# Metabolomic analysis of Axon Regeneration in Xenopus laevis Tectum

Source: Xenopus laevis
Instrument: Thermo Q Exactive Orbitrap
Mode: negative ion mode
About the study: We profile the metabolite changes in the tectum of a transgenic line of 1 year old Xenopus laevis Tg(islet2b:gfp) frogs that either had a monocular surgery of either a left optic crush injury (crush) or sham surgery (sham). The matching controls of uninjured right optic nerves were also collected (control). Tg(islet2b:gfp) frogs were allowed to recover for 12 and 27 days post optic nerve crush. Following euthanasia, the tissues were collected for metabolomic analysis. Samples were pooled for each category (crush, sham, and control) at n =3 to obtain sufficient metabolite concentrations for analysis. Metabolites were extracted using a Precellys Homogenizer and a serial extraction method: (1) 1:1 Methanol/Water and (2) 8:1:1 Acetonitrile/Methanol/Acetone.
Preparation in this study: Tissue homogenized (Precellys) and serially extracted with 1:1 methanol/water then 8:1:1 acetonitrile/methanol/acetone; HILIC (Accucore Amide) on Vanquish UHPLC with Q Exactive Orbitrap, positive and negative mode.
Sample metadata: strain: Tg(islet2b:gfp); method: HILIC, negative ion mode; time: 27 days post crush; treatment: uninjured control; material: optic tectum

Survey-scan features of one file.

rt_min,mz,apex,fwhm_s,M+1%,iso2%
14.35,228.9028,2.1e3,8,-,-
14.39,134.8938,3.5e4,8,-,-
14.39,138.8592,5.7e3,7,-,-
14.39,145.9489,4.3e3,8,-,-
14.39,197.8137,2.8e3,10,-,-
14.39,261.8135,2.7e3,5,-,-
14.39,232.1091,2.4e3,24,-,-
14.39,181.8368,2.2e3,7,-,-
14.39,277.1308,2.1e3,18,-,-
14.41,82.9707,5.4e4,18,-,-
14.41,381.1605,2.6e4,7,-,-
14.41,180.9725,2.4e4,3,-,-
14.41,148.0065,2.3e4,7,-,-
14.41,190.8941,1.8e4,7,-,-
14.41,182.0220,1.7e4,7,-,-
14.41,166.9149,1.6e4,7,-,-
14.41,144.9226,1.6e4,7,-,-
14.41,116.0028,1.6e4,8,-,-
14.41,123.9010,1.6e4,7,-,-
14.41,140.9119,1.4e4,3,-,-
14.41,116.9275,1.4e4,7,-,-
14.41,117.9999,1.2e4,16,-,-
14.41,167.8360,1.2e4,5,-,-
14.41,142.9089,1.1e4,5,-,-
14.41,214.1347,1.1e4,7,-,-
14.41,280.0703,1.1e4,8,-,-
14.41,162.8416,1.1e4,7,-,-
14.41,119.9459,1.1e4,7,-,-
14.41,200.1189,1.1e4,7,-,-
14.41,168.9119,9.2e3,6,-,-
14.41,197.0380,8.8e3,9,-,-
14.41,107.9927,8.5e3,16,-,-
14.41,236.0870,8.4e3,7,-,-
14.41,383.1575,8.3e3,8,22,-
14.41,199.0351,8.2e3,8,-,-
14.41,282.0675,7.6e3,16,-,-
14.41,125.8992,7.6e3,7,-,-
14.41,155.8734,7.1e3,8,-,-
14.41,211.9731,7.1e3,7,-,-
14.41,70.9448,7.1e3,17,-,-
14.41,135.8938,6.4e3,12,-,-
14.41,146.9651,6.3e3,7,-,-
14.41,184.0191,6.2e3,7,-,-
14.41,115.9196,6.0e3,7,-,-
14.41,256.9944,5.6e3,17,-,-
14.41,162.9021,5.2e3,7,-,-
14.41,156.0558,5.0e3,6,-,-
14.41,231.0710,5.0e3,16,-,-
14.41,152.8829,4.9e3,8,-,-
14.41,120.9268,4.7e3,10,-,-
14.41,104.9527,4.2e3,7,-,-
14.41,150.9407,3.3e3,7,-,-
14.41,384.9359,3.0e3,7,-,-
14.41,132.8992,2.7e3,14,-,-
14.41,240.0645,2.5e3,6,-,-
14.41,201.0321,2.5e3,5,-,-
14.41,322.8934,2.4e3,8,-,-
14.41,210.0711,2.3e3,19,-,-
14.41,87.7107,2.3e3,7,-,-
14.41,209.8266,2.3e3,5,-,-
14.41,156.8859,2.2e3,7,-,-
14.41,260.1407,2.1e3,5,-,-
14.42,91.0008,6.0e3,6,-,-
14.49,193.8152,4.1e4,13,-,-
14.49,182.0220,1.6e4,4,-,-
14.49,164.8354,1.4e4,4,-,-
14.49,164.8385,6.6e3,4,-,-
14.49,242.0018,6.0e3,15,-,-
14.49,214.0485,3.8e3,15,-,-
14.49,204.8711,2.2e3,8,-,-
14.51,168.8354,3.2e3,9,-,-
14.55,136.8622,4.8e4,6,-,-
14.55,105.0182,4.7e4,9,-,-
14.55,188.8970,4.0e4,15,-,-
14.55,381.1606,3.5e4,9,21,-
14.55,123.9011,3.2e4,7,-,-
14.55,148.0066,3.1e4,7,-,-
14.55,180.9725,2.9e4,7,-,-
14.55,128.9586,2.7e4,8,-,-
14.55,166.9149,2.7e4,4,-,-
14.55,190.8941,2.6e4,7,-,-
14.55,136.8908,2.5e4,7,-,-
14.55,140.9119,2.5e4,9,-,-
14.55,421.2272,2.5e4,4,-,-
14.55,167.8360,2.5e4,9,-,-
14.55,198.8080,2.4e4,14,-,-
14.55,116.9275,2.4e4,4,-,-
14.55,144.9226,2.3e4,8,-,-
14.55,207.8364,2.3e4,4,-,-
14.55,259.8166,2.2e4,4,-,-
14.55,186.1032,2.2e4,6,14,-
14.55,219.8551,2.1e4,7,-,-
14.55,164.8357,2.0e4,4,-,-
14.55,248.9606,2.0e4,4,-,-
14.55,168.9119,1.9e4,4,-,-
14.55,221.8522,1.8e4,7,-,-
14.55,200.1189,1.8e4,6,11,-
14.55,119.0339,1.7e4,4,-,-
14.55,127.0003,1.7e4,4,-,-
14.55,136.8610,1.7e4,6,-,-
14.55,214.1347,1.5e4,13,-,-
14.55,153.8678,1.4e4,4,-,-
14.55,211.0648,1.4e4,13,-,-
14.55,280.0704,1.4e4,4,-,-
14.55,119.9460,1.3e4,7,-,-
14.55,125.8993,1.3e4,6,-,-
14.55,162.8416,1.2e4,4,-,-
14.55,173.0844,1.2e4,8,7,-
14.55,240.0048,1.0e4,7,-,-
14.55,129.9748,1.0e4,7,-,-
14.55,230.0073,1.0e4,7,-,-
14.55,125.8981,9.8e3,8,-,-
14.55,278.0733,9.3e3,17,-,-
14.55,115.9196,9.0e3,6,-,-
14.55,211.9732,8.9e3,8,-,-
14.55,138.8592,8.0e3,6,-,-
14.55,170.9436,7.2e3,4,-,-
14.55,316.9483,7.2e3,5,-,-
14.55,213.9703,7.0e3,4,-,-
14.55,184.0191,6.8e3,7,-,-
14.55,206.0126,6.5e3,13,-,-
14.55,72.9419,6.4e3,8,-,-
14.55,115.0026,6.2e3,4,-,-
14.55,108.9009,5.7e3,8,-,-
14.55,146.9651,5.6e3,9,-,-
14.55,197.8027,5.6e3,9,-,-
14.55,196.9466,5.4e3,6,-,-
14.55,298.0968,5.3e3,13,-,-
14.55,156.0560,5.1e3,4,-,-
14.55,284.0811,5.0e3,8,-,-
14.55,165.9850,4.6e3,6,-,-
14.55,270.0655,4.5e3,14,-,-
14.55,164.8993,4.5e3,7,-,-
14.55,127.8964,4.5e3,5,-,-
14.55,174.8389,4.3e3,15,-,-
14.55,173.8284,4.3e3,7,-,-
14.55,172.8419,4.1e3,4,-,-
14.55,339.2003,4.1e3,5,-,-
14.55,110.8979,4.1e3,6,-,-
14.55,209.0615,4.1e3,10,-,-
14.55,328.0554,4.1e3,7,-,-
14.55,201.0322,3.9e3,5,-,-
14.55,192.0195,3.9e3,15,-,-
14.55,129.0184,3.8e3,4,-,-
14.55,240.0645,3.7e3,5,-,-
14.55,169.8345,3.4e3,10,-,-
14.55,179.8414,3.2e3,7,-,-
14.55,196.0379,3.2e3,6,-,-
14.55,181.8369,3.0e3,8,-,-
14.55,249.0994,2.8e3,5,-,-
14.55,307.9904,2.8e3,15,-,-
14.55,160.9147,2.7e3,9,-,-
14.55,170.9090,2.7e3,16,-,-
14.55,326.0582,2.7e3,6,-,-
14.55,189.9206,2.6e3,19,-,-
14.55,232.0043,2.6e3,17,-,-
14.55,245.9475,2.6e3,18,-,-
14.55,226.0487,2.6e3,7,-,-
14.55,194.9054,2.5e3,9,-,-
14.55,246.1249,2.5e3,7,-,-
14.55,257.0468,2.2e3,17,-,-
14.55,110.9989,2.2e3,16,-,-
14.55,261.8134,2.2e3,7,-,-
14.55,209.0412,2.1e3,14,-,-
14.56,102.9557,9.0e3,13,-,-
14.58,84.9500,4.5e4,8,-,-
14.60,190.8941,1.7e4,8,-,-
14.63,144.9226,1.0e4,4,-,-
14.63,80.9731,3.5e3,20,-,-
14.63,91.0009,2.7e3,7,-,-
14.63,207.8296,2.1e3,22,-,-
14.72,134.8649,5.4e4,5,-,-
14.72,136.8621,3.9e4,4,-,-
14.72,257.8194,3.4e4,9,-,-
14.72,421.2272,2.2e4,4,-,-
14.72,128.9586,2.1e4,4,-,-
14.72,135.9700,1.8e4,4,-,-
14.72,219.8551,1.5e4,4,-,-
14.72,119.0339,1.5e4,4,-,-
14.72,182.0220,1.5e4,5,-,-
14.72,136.8610,1.4e4,9,-,-
14.72,248.9606,1.4e4,4,-,-
14.72,127.0003,1.3e4,4,-,-
14.72,119.9459,1.1e4,4,-,-
14.72,221.8521,1.1e4,3,-,-
14.72,280.0704,9.6e3,9,-,-
14.72,162.8416,7.9e3,12,-,-
14.72,156.0558,3.7e3,5,-,-
14.72,264.9348,2.6e3,6,-,-
14.77,82.9707,4.8e4,10,-,-
14.77,107.9927,6.6e3,8,-,-
14.79,84.9499,5.3e4,5,-,-
14.79,188.8970,2.6e4,6,-,-
14.79,136.8908,2.4e4,9,-,-
14.79,148.0065,2.1e4,9,-,-
14.79,190.8941,1.9e4,8,-,-
14.79,166.9149,1.5e4,8,-,-
14.79,140.9119,1.1e4,5,-,-
14.79,168.9119,9.2e3,9,-,-
14.79,94.9893,6.2e3,6,-,-
14.81,134.8651,4.0e4,4,-,-
14.81,162.8383,3.5e4,13,-,-
14.81,160.8412,3.5e4,10,-,-
14.81,255.8223,3.1e4,9,-,-
14.81,381.1605,2.3e4,5,-,-
14.81,128.9586,1.6e4,5,-,-
14.81,92.9268,1.4e4,5,-,-
14.81,182.0220,1.2e4,4,-,-
14.81,221.8522,1.1e4,6,-,-
14.81,259.8165,1.0e4,9,-,-
14.81,135.8938,9.1e3,9,-,-
14.81,117.9999,7.9e3,5,-,-
14.81,171.8313,6.6e3,9,-,-
14.81,125.8981,5.3e3,4,-,-
14.81,223.7985,2.8e3,7,-,-
14.81,156.0559,2.7e3,5,-,-
14.82,164.8361,1.1e4,4,-,-
14.88,188.8970,3.3e4,4,-,-
14.88,128.9586,2.4e4,6,-,-
14.88,94.9893,1.8e4,6,-,-
14.88,135.9700,1.3e4,4,-,-
14.88,96.9864,5.1e3,8,-,-
14.89,136.8907,2.8e4,3,-,-
14.89,180.9724,1.5e4,5,-,-
14.89,135.8938,9.9e3,4,-,-
14.89,142.9089,9.7e3,4,-,-
14.89,172.0828,4.0e3,8,-,-
14.89,209.0613,3.1e3,10,-,-
14.91,96.9209,2.7e3,7,-,-
14.93,129.9748,7.1e3,5,-,-
14.95,255.8223,3.2e4,7,-,-
14.95,182.0220,1.8e4,7,-,-
14.95,140.9119,1.4e4,9,-,-
14.95,259.8165,1.2e4,7,-,-
14.95,173.0844,8.0e3,7,-,-
14.95,127.0003,7.4e3,10,-,-
14.95,230.0072,6.2e3,7,-,-
14.95,182.9880,4.3e3,8,-,-
14.95,136.8921,4.0e3,7,-,-
14.95,117.9276,3.8e3,6,-,-
14.95,174.8389,3.3e3,7,-,-
